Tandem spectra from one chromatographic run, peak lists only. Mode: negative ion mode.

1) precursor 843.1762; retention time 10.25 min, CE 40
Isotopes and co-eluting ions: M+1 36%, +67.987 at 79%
[110.984]=84 / [112.984]=767 / [180.972]=166 / [248.959]=166 / [267.233]=999 / [503.239]=398 / [572.029]=129

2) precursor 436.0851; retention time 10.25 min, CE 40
[78.958]=44 / [185.021]=41 / [267.233]=999 / [268.236]=566

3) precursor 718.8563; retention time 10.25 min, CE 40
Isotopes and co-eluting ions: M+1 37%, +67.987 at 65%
[50.926]=82 / [74.880]=88 / [78.958]=115 / [112.860]=83 / [141.824]=90 / [146.960]=385 / [152.994]=127 / [174.955]=999 / [224.828]=170 / [224.850]=134 / [242.943]=256 / [310.931]=282 / [378.919]=377 / [566.342]=94

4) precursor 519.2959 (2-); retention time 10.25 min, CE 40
[78.958]=366 / [110.974]=146 / [110.984]=89 / [134.046]=83 / [152.995]=377 / [167.011]=169 / [218.651]=478 / [253.218]=151 / [267.232]=999 / [268.237]=107 / [281.249]=214 / [295.264]=140 / [387.163]=128 / [519.299]=365

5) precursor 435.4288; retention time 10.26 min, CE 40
[267.233]=999 / [268.236]=51

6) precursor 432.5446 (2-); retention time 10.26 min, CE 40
[63.996]=82 / [75.039]=77 / [87.810]=90 / [195.042]=89 / [218.024]=999 / [223.077]=79 / [249.537]=97 / [303.446]=112 / [354.208]=87 / [403.447]=94 / [412.296]=90 / [669.931]=93

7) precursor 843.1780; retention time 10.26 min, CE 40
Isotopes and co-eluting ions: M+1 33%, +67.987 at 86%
[65.995]=91 / [112.984]=831 / [132.058]=87 / [158.148]=84 / [180.970]=117 / [224.848]=128 / [256.986]=99 / [267.233]=999 / [270.178]=106 / [435.250]=203 / [503.239]=417

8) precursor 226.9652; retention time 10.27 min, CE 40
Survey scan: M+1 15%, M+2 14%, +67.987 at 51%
[70.998]=80 / [86.992]=103 / [92.995]=49 / [102.987]=169 / [114.987]=205 / [130.982]=883 / [142.991]=112 / [158.977]=999 / [159.007]=54 / [159.979]=63 / [162.998]=84 / [178.992]=49 / [190.879]=50 / [207.006]=52

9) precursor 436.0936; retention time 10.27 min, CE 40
[78.958]=61 / [110.984]=43 / [267.233]=999 / [268.236]=719

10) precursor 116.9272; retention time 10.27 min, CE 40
[99.925]=203 / [100.925]=42 / [116.928]=999

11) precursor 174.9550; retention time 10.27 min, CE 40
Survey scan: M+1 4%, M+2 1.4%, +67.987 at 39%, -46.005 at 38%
[118.965]=353 / [146.960]=999 / [160.976]=58 / [174.955]=140

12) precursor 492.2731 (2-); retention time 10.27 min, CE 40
[78.958]=128 / [140.011]=44 / [152.995]=133 / [196.037]=85 / [220.325]=62 / [227.201]=197 / [255.231]=60 / [256.236]=184 / [267.233]=394 / [295.264]=999 / [424.253]=114

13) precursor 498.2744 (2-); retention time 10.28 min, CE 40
[71.159]=97 / [78.958]=119 / [105.939]=98 / [152.995]=362 / [165.194]=110 / [192.452]=92 / [253.217]=999 / [267.233]=217 / [303.439]=169 / [412.523]=124 / [442.427]=100 / [449.287]=97 / [498.275]=460 / [733.503]=107

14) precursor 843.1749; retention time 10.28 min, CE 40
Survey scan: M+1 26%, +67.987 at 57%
[105.012]=123 / [112.984]=893 / [138.156]=120 / [219.069]=999 / [248.960]=206 / [267.231]=857 / [318.011]=126 / [435.254]=185 / [496.674]=116 / [503.244]=411 / [604.037]=131

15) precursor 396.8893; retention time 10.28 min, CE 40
[78.958]=84 / [90.932]=309 / [110.984]=90 / [112.984]=60 / [146.922]=241 / [167.011]=68 / [185.020]=80 / [192.928]=378 / [227.201]=257 / [228.204]=999 / [250.853]=61 / [260.912]=60 / [371.412]=69

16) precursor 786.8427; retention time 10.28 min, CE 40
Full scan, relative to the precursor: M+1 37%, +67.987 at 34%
[146.960]=442 / [174.955]=999 / [224.839]=187 / [242.942]=285 / [265.219]=131 / [310.931]=162 / [363.354]=138 / [378.920]=426 / [462.173]=124 / [676.305]=135

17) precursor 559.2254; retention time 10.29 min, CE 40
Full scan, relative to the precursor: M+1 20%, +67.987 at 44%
[78.957]=172 / [146.883]=55 / [152.994]=214 / [218.218]=499 / [255.233]=999 / [256.237]=68 / [256.314]=51 / [267.233]=312 / [292.056]=65 / [423.251]=471 / [453.096]=65 / [491.239]=276

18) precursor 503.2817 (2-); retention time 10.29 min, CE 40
[267.233]=999 / [435.251]=468

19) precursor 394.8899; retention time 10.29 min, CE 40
[78.958]=58 / [102.948]=79 / [110.984]=50 / [146.938]=108 / [167.010]=60 / [190.927]=90 / [227.201]=999

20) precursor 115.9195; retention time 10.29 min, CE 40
[99.924]=306 / [100.925]=13 / [115.920]=999

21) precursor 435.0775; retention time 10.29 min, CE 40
[78.958]=43 / [267.233]=999

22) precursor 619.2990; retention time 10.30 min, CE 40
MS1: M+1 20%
[78.958]=517 / [152.995]=999 / [220.110]=491 / [342.224]=74 / [354.993]=91 / [381.437]=88 / [421.236]=737 / [619.305]=104

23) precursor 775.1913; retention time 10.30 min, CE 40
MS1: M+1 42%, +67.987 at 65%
[61.018]=84 / [112.984]=543 / [121.950]=84 / [182.016]=87 / [188.053]=98 / [218.206]=397 / [218.233]=589 / [232.178]=96 / [267.232]=999 / [435.254]=240 / [503.242]=474

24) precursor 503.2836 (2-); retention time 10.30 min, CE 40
[267.233]=999 / [268.236]=78 / [435.251]=471 / [436.255]=47

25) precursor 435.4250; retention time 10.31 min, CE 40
[78.958]=54 / [110.984]=44 / [167.010]=44 / [267.233]=999 / [268.236]=50

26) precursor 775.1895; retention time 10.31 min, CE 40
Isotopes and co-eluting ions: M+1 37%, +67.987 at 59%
[78.958]=136 / [112.985]=591 / [218.203]=999 / [232.764]=86 / [267.233]=993 / [406.980]=92 / [435.253]=337 / [503.237]=549

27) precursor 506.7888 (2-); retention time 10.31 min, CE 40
[78.958]=129 / [152.995]=230 / [255.232]=47 / [267.233]=999 / [268.236]=84 / [309.280]=86

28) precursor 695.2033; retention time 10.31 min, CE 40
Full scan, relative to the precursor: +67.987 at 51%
[71.898]=97 / [78.958]=150 / [112.985]=411 / [115.920]=118 / [255.232]=999 / [420.218]=104 / [423.253]=294 / [461.131]=106 / [491.236]=566

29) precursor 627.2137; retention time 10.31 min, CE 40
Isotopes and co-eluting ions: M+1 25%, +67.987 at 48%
[78.958]=53 / [94.986]=42 / [112.985]=208 / [152.995]=59 / [196.936]=44 / [217.914]=541 / [255.233]=999 / [347.886]=42 / [348.843]=51 / [423.252]=383 / [491.239]=286 / [521.258]=47

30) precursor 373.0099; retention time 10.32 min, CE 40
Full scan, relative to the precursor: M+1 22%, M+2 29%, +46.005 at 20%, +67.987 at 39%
[99.924]=182 / [155.846]=149 / [188.149]=145 / [220.104]=999 / [228.990]=307 / [352.999]=156

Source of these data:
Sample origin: Edwardsiella tarda
Acquired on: Agilent 6470A
Sample: strain: ATCC 15947; medium: M9 minimal medium; material: Bacterial cells; time: 5 h; treatment: exogenous L-arginine; sample source: Wild-type
Data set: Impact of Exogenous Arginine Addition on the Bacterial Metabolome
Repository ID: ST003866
